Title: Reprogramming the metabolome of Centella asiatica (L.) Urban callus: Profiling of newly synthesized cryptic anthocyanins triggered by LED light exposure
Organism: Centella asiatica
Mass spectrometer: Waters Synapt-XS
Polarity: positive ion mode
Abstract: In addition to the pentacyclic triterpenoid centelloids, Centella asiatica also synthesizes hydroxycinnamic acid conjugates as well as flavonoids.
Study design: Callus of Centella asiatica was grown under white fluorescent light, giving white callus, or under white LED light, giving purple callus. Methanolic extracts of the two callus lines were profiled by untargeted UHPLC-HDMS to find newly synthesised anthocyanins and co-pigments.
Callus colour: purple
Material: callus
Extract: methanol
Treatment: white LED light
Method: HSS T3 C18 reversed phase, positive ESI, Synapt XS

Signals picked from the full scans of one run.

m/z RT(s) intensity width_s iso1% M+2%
166.069 52 8.8e2 2 - -
266.148 52 9.7e2 2 - -
270.128 52 8.0e2 2 - -
203.170 52 1.1e4 2 8 -
325.143 53 3.6e4 2 10 1
342.171 53 1.1e4 2 10 3
289.118 53 6.2e3 2 - -
271.106 53 3.5e3 2 21 -
223.081 53 1.7e3 2 - -
247.103 53 1.5e3 2 - -
307.130 53 1.3e3 2 18 -
253.094 53 1.2e3 2 19 -
163.074 53 1.2e3 1 - -
259.104 53 1.1e3 2 - -
145.063 53 7.9e2 2 - -
241.093 53 7.4e2 2 - -
219.047 53 8.3e4 3 5 6
203.071 53 1.4e4 3 5 -
229.150 53 1.8e3 2 - -
191.121 53 5.3e4 2 7 1
455.158 53 4.9e3 2 17 8
174.092 53 1.5e3 1 - -
276.144 54 1.4e3 1 - -
209.123 54 4.0e3 1 - -
244.102 54 1.0e3 3 - -
346.041 54 1.0e3 2 - -
156.091 54 7.5e2 4 - -
543.182 54 1.9e4 2 17 10
286.118 54 9.7e3 1 12 -
522.251 54 3.2e3 4 18 -
180.103 54 2.2e3 3 - -
527.206 54 2.0e3 2 - -
198.115 54 1.1e3 4 - -
235.114 54 7.4e2 2 - -
260.077 54 1.1e4 1 9 8
214.150 54 7.8e2 1 - -
293.090 54 7.1e3 1 8 -
307.071 54 1.3e3 1 - -
244.100 54 1.1e3 2 - -
277.113 54 8.4e2 1 - -
293.123 55 8.9e2 2 - -
148.074 55 1.5e3 2 - -
337.191 55 7.6e2 2 - -
490.222 55 9.6e3 1 16 -
217.102 55 1.9e3 1 - -
476.240 55 1.2e3 1 - -
448.207 55 8.0e2 16 - -
458.229 55 1.3e4 1 16 4
446.228 55 1.8e3 3 18 -
342.170 56 5.5e3 2 - -
238.114 56 4.8e3 2 12 -
525.169 56 3.9e3 2 - -
504.239 56 2.2e3 2 17 -
388.217 56 1.2e3 2 - -
705.240 56 9.6e2 1 33 -
723.261 56 8.0e2 2 - -
204.105 56 1.9e4 2 8 1
222.118 56 5.6e3 2 9 -
381.114 56 1.0e5 3 10 6
360.184 56 3.4e4 2 10 3
363.103 56 7.7e3 2 12 -
186.094 56 4.3e3 2 11 -
432.212 56 3.6e3 2 16 -
687.237 56 9.8e2 2 - -
365.139 57 8.8e3 3 11 -
545.180 57 7.8e2 2 - -
258.168 57 1.9e3 2 - -
351.101 57 1.0e3 2 - -
219.117 57 1.9e3 2 - -
277.126 57 1.3e3 2 - -
203.123 57 1.2e3 1 - -
284.123 57 9.1e2 2 - -
174.104 57 7.7e2 2 - -
233.134 57 4.4e3 2 - -
305.055 57 1.6e3 2 - -
189.141 57 1.1e3 1 - -
373.207 57 1.0e3 2 - -
248.082 57 9.9e2 1 - -
176.121 57 9.8e2 2 - -
245.100 57 9.7e2 2 - -
460.245 57 7.7e4 1 14 3
175.125 57 6.1e3 2 - -
308.119 57 4.8e3 2 13 -
384.185 57 3.6e3 1 13 8
622.313 57 2.8e3 1 27 9
146.107 57 2.0e3 2 - -
430.233 57 1.4e3 1 - -
252.077 57 7.9e2 2 - -
235.141 58 1.9e4 2 13 2
332.166 58 1.2e3 2 - -
219.154 58 9.4e2 2 - -
229.175 58 9.1e2 3 19 -
201.072 58 7.2e2 2 - -
226.176 58 2.8e3 2 - -
194.137 58 8.0e2 2 - -
215.159 58 7.4e2 2 - -
524.246 58 7.3e3 2 21 5
241.177 58 1.1e3 4 22 -
231.011 58 1.1e3 2 - -
182.098 59 8.7e3 2 9 -
165.070 59 1.1e3 2 - -
254.185 59 1.2e4 3 12 1
482.077 60 8.9e2 5 13 20
490.209 60 9.4e2 2 25 -
432.211 60 1.5e3 11 - -
219.047 61 3.6e3 11 - -
203.071 61 9.9e2 13 - -
175.133 61 3.8e3 15 10 -
148.056 62 5.6e3 13 - -
490.215 62 8.0e2 9 - -
361.186 62 1.6e3 14 - -
460.245 76 4.6e3 6 20 -
224.149 79 8.6e2 3 - -
245.099 81 1.7e3 2 12 -
189.141 81 8.2e2 2 - -
284.124 81 1.4e3 2 - -
252.076 81 7.5e2 2 - -
175.124 81 1.7e4 2 9 -
308.119 81 1.0e4 2 11 -
233.134 81 5.6e3 2 12 -
158.096 81 3.1e3 2 7 -
169.051 81 1.2e3 2 - -
210.081 81 1.2e3 2 - -
217.103 81 8.8e2 2 - -
150.071 82 4.5e3 2 8 -
490.205 82 2.1e3 2 16 -
492.220 82 1.4e3 2 18 10
231.012 82 1.1e3 2 - -
231.119 82 7.6e2 7 - -
148.057 82 6.6e4 2 5 4
361.188 84 7.9e2 7 19 -
524.247 84 8.3e2 4 27 -
252.130 85 8.8e2 3 - -
158.107 85 3.7e3 3 10 -
332.164 85 2.7e3 3 13 -
162.074 87 2.3e3 5 14 7
233.134 87 8.9e3 3 12 -
524.247 90 9.2e3 6 22 -
182.098 92 3.8e4 6 11 1
165.070 92 4.7e3 6 - -
162.073 94 1.8e4 5 8 -
164.071 95 8.0e2 5 - -
235.141 95 2.4e4 7 13 -
472.192 98 8.1e2 3 - -
226.150 104 3.6e3 3 12 -
247.081 104 1.4e3 5 - -
201.105 104 1.2e3 3 - -
208.083 104 2.0e3 5 - -
332.154 104 8.4e2 3 24 -
231.106 105 3.5e3 6 - -
259.116 105 1.1e3 5 16 -
365.139 106 1.1e3 12 15 -
340.227 106 8.9e2 4 - -
474.262 107 5.1e3 6 20 6
390.224 107 1.2e3 3 21 -
237.109 108 1.0e3 6 - -
226.148 108 9.5e2 7 - -
241.177 110 1.4e3 13 - -
360.183 112 9.9e2 4 - -
474.262 116 3.4e3 6 20 -
412.220 116 7.9e2 5 22 -
263.093 117 9.3e2 4 - -
268.129 118 3.5e3 4 - -
212.123 120 1.2e3 8 - -
209.147 121 8.2e2 4 - -
201.106 123 7.4e2 4 - -
209.149 124 1.3e3 2 - -
226.176 125 1.2e4 6 12 1
334.191 130 9.6e2 4 - -
185.110 136 1.4e3 9 14 -
254.185 137 2.2e4 4 10 -
212.123 137 2.2e3 9 - -
371.274 137 1.2e3 5 19 -
195.095 137 9.4e2 9 17 -
358.146 143 7.1e2 6 - -
176.108 144 1.6e3 6 - -
199.126 145 1.0e3 6 15 -
258.168 149 9.7e2 3 - -
155.096 149 4.7e3 5 8 -
374.143 151 2.6e3 4 17 6
162.073 151 1.3e3 4 - -
252.169 151 1.0e3 3 - -
344.129 152 2.5e3 4 17 4
364.195 153 1.1e3 4 23 -
275.135 156 9.8e2 3 - -
270.180 157 1.3e3 3 18 -
371.274 159 4.1e3 3 18 -
254.186 159 2.5e5 2 9 1
195.131 160 5.5e3 3 12 -
213.107 160 1.0e3 2 19 -
251.172 161 4.5e3 2 18 -
249.084 161 1.6e3 2 10 -
231.071 161 1.4e3 2 - -
382.153 161 1.1e3 2 27 -
504.211 161 8.7e2 2 - -
472.191 161 8.0e2 2 23 -
312.157 161 7.7e3 2 13 3
418.173 161 5.7e3 1 20 4
251.174 161 4.2e3 2 19 -
347.177 161 1.6e3 2 - -
317.113 161 1.3e3 2 16 -
259.153 161 9.5e2 3 - -
284.148 161 8.4e2 1 - -
366.207 161 7.0e2 1 - -
166.102 163 7.6e2 14 - -
245.117 167 7.2e2 8 21 -
254.185 177 8.9e3 6 12 -
166.102 195 1.4e5 7 8 1
120.091 196 2.4e3 5 - -
199.127 205 1.1e3 6 - -
279.119 232 1.7e3 40 - -
249.084 234 1.4e3 6 - -
249.082 238 1.2e3 2 - -
169.112 239 5.3e3 4 - -
380.185 239 9.5e2 11 - -
606.280 252 2.9e3 6 - -
611.237 254 8.5e3 17 22 -
245.118 254 2.0e3 6 - -
181.114 254 7.7e2 4 - -
380.227 255 8.5e2 8 - -
215.123 262 1.5e3 5 - -
608.235 262 8.9e2 3 - -
606.280 263 2.1e3 3 - -
209.111 267 9.4e2 5 - -
313.161 269 6.5e3 24 - -
357.246 270 2.6e3 3 18 3
462.140 270 2.3e3 13 - -
453.240 270 2.9e3 6 27 5
227.124 271 2.8e4 8 11 -
521.246 271 7.6e3 7 21 6
543.210 271 1.1e4 4 19 -
277.118 271 7.1e3 15 12 -
525.195 271 5.9e3 5 20 5
589.253 271 2.5e3 3 21 -
249.083 271 1.0e4 16 - -
425.111 271 8.3e2 9 23 -
497.161 272 4.8e4 7 14 3
339.102 272 3.3e3 13 - -
358.119 272 9.6e2 12 - -
127.050 272 7.9e2 13 - -
479.149 272 5.0e4 13 15 3
461.137 272 1.4e4 13 - -
213.060 272 3.8e3 13 - -
231.071 272 2.7e4 15 - -
443.124 272 4.7e3 13 20 7
357.114 273 5.8e3 13 - -
340.191 273 1.6e3 15 21 -
273.086 273 1.8e3 11 15 -
290.114 273 1.7e3 16 - -
560.234 273 1.3e3 7 25 -
250.087 273 1.0e3 16 - -
321.090 273 8.4e2 8 - -
232.075 274 2.4e3 16 - -
927.296 274 1.1e3 18 - -
312.158 274 6.9e4 22 - -
314.163 274 1.2e3 19 - -
907.327 274 1.0e3 3 - -
936.283 274 8.7e2 3 - -
608.229 275 1.6e3 23 52 -
907.336 275 9.6e2 10 - -
318.117 277 2.0e3 19 27 -
526.189 277 7.3e2 3 - -
317.114 278 1.9e4 19 - -
220.139 278 4.5e3 5 13 -
278.122 279 7.1e2 7 - -
907.319 279 7.3e2 2 - -
936.294 280 8.5e2 14 44 -
907.337 280 8.5e2 5 - -
442.179 280 3.1e3 14 - -
333.089 280 2.4e3 36 - -
936.299 283 7.8e2 2 - -
206.064 286 1.6e3 6 14 -
318.118 288 9.1e2 4 - -
357.247 298 1.5e3 6 - -
356.188 299 9.1e2 10 - -
228.156 310 9.3e2 5 - -
385.255 312 1.0e3 3 - -
205.117 314 4.3e4 6 - -
189.092 314 3.2e3 5 9 -
188.088 315 3.4e4 5 - -
206.120 315 5.0e3 6 - -
472.182 315 7.8e2 8 - -
544.273 318 2.8e3 3 - -
543.269 319 1.3e4 3 - -
303.136 319 3.2e3 8 - -
231.073 319 1.3e3 2 18 -
231.071 320 1.6e3 9 14 -
339.160 320 2.1e3 7 16 -
249.085 320 8.7e2 8 17 -
321.148 320 2.5e3 7 - -
361.144 321 5.2e3 10 13 -
359.129 321 7.2e2 9 - -
354.172 323 8.8e2 9 - -
176.091 324 7.5e2 5 - -
356.189 324 2.6e3 8 16 7
215.160 331 9.2e3 5 10 -
216.162 331 1.0e3 4 - -
197.147 332 1.3e3 5 - -
454.236 333 2.2e3 5 23 -
329.212 334 8.0e2 10 23 -
229.140 336 2.6e3 4 11 -
261.115 338 1.8e3 5 - -
354.173 338 8.6e2 9 - -
359.129 338 8.0e2 8 - -
361.144 340 6.9e3 5 - -
231.071 340 2.1e3 6 - -
357.191 340 1.0e3 5 - -
377.120 340 9.4e2 6 - -
304.140 340 7.6e2 6 22 -
321.148 341 3.2e3 6 18 4
303.136 341 4.6e3 6 13 -
339.160 341 1.7e3 7 20 -
356.189 341 7.3e3 7 - -
249.084 341 1.1e3 7 - -
362.148 341 9.8e2 7 20 -
266.138 342 1.3e3 4 21 -
261.149 347 1.1e3 5 - -
396.134 351 1.2e3 5 22 -
502.197 353 1.3e3 6 - -
195.131 356 1.4e3 4 17 -
408.167 358 1.4e4 3 19 3
229.140 358 1.6e3 5 14 -
237.146 360 1.2e3 3 - -
339.160 361 1.1e3 5 - -
249.085 361 7.9e2 5 - -
303.136 361 1.4e4 5 - -
361.145 361 1.0e4 4 12 -
377.121 361 8.9e2 5 - -
356.189 362 7.4e3 5 14 -
321.148 362 7.0e3 5 13 3
304.140 362 1.7e3 5 20 -
231.072 363 2.4e3 5 - -
261.169 364 2.3e3 4 - -
298.124 364 3.1e3 3 - -
502.244 366 1.1e3 4 27 -
330.197 369 7.8e2 9 - -
353.177 374 2.0e3 5 19 -
375.162 374 1.5e3 5 - -
353.177 374 2.0e3 5 - -
399.126 376 1.4e3 3 17 -
394.172 377 2.6e3 5 21 5
359.130 377 7.9e2 5 - -
406.172 379 7.2e2 5 - -
431.189 380 7.8e2 5 35 -
413.177 380 1.0e3 4 27 -
190.068 380 8.6e2 5 - -
326.175 382 1.1e3 5 - -
502.244 385 2.0e3 4 - -
217.118 390 2.9e3 4 15 -
229.139 391 1.3e3 5 19 -
426.238 391 9.4e2 3 - -
350.204 394 1.7e3 3 18 -
295.156 395 2.0e3 4 19 -
213.143 395 1.2e3 5 - -
195.131 395 2.6e3 5 13 -
262.152 399 8.1e2 3 - -
261.148 400 6.4e3 3 13 -
447.183 401 7.2e2 3 - -
326.175 404 3.6e3 4 - -
331.130 404 2.4e3 4 - -
231.072 404 1.1e3 4 - -
195.084 405 2.8e3 3 13 -
177.071 405 1.1e3 3 - -
375.127 405 7.8e2 3 22 -
339.233 407 8.7e2 5 - -
331.160 411 1.7e3 3 21 -
319.204 412 7.5e2 3 21 -
335.092 412 8.4e2 5 - -
355.135 412 1.6e3 4 15 -
339.230 413 8.9e2 3 20 -
339.234 413 8.1e2 2 22 -
464.222 414 1.4e3 3 26 -
469.177 414 9.7e2 4 24 -
261.148 414 2.1e4 3 15 2
371.300 414 1.1e3 2 18 -
302.179 414 1.3e3 5 19 -
227.160 414 7.1e2 3 - -
213.143 416 8.7e2 3 - -
280.108 417 6.6e3 4 13 -
147.058 418 7.6e2 3 - -
231.135 418 5.1e3 3 - -
339.233 420 9.4e2 3 - -
279.165 420 8.5e2 3 - -
391.124 421 1.7e3 3 - -
431.253 425 8.0e2 5 28 -
229.176 426 6.2e3 3 12 -
345.176 426 3.4e3 3 20 4
197.148 428 8.7e3 3 12 -
389.177 428 7.7e2 2 - -
243.156 431 1.9e3 2 12 -
369.114 431 8.2e2 4 - -
388.219 431 9.3e2 2 - -
364.158 432 1.6e3 4 16 -
227.160 432 1.4e3 3 16 -
339.197 433 3.8e3 3 17 -
509.225 434 4.1e3 3 23 -
229.176 434 6.8e3 3 14 -
225.097 434 9.2e2 2 - -
197.148 435 1.1e4 3 11 -
302.142 436 1.1e3 2 24 -
